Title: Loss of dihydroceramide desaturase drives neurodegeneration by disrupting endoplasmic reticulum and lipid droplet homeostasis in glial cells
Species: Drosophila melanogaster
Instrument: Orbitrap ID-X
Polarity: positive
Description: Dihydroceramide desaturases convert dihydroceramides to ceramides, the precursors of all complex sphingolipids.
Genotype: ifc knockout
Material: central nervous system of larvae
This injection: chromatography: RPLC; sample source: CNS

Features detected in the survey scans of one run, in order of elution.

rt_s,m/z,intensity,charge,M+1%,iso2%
1361,850.697,6.7e4,1,32,-
1361,873.773,2.2e5,-,-,-
1364,870.754,3.1e5,1,64,-
1364,921.744,8.5e4,1,77,-
1364,940.832,7.7e4,1,56,-
1364,885.673,6.8e4,-,-,-
1364,780.707,5.3e4,1,56,-
1364,954.848,4.7e4,-,-,-
1365,908.749,3.1e5,1,66,23
1365,898.786,2.2e5,1,66,23
1365,907.728,1.1e5,-,-,-
1365,875.710,7.0e4,1,62,25
1365,950.796,6.7e4,1,84,33
1366,806.723,6.6e4,1,47,-
1366,834.754,4.6e4,1,56,-
1366,886.676,4.4e4,1,41,-
1368,896.770,4.6e4,-,-,-
1371,700.627,6.2e4,1,44,-
1371,728.658,6.2e4,1,53,-
1377,1169.341,3.2e5,1,105,102
1377,768.707,7.9e4,1,51,18
1378,799.679,1.8e5,1,57,19
1378,865.805,1.1e5,1,29,-
1378,878.817,1.3e5,1,64,-
1379,864.801,1.8e5,-,-,-
1380,904.832,3.1e5,1,59,21
1380,841.668,6.9e4,1,58,20
1381,861.766,6.9e4,1,46,-
1382,851.710,3.6e5,1,62,-
1382,867.684,6.2e4,1,67,-
1382,887.781,5.6e4,1,56,-
1382,930.848,2.8e5,1,68,24
1383,877.797,6.0e4,-,-,-
1385,877.725,1.0e5,1,67,-
1385,956.864,8.2e4,1,62,-
1386,942.848,1.2e5,1,63,26
1387,225.207,6.4e4,-,-,-
1389,898.785,1.6e5,1,66,-
1389,782.723,4.3e4,1,55,-
1390,926.817,1.2e5,1,67,27
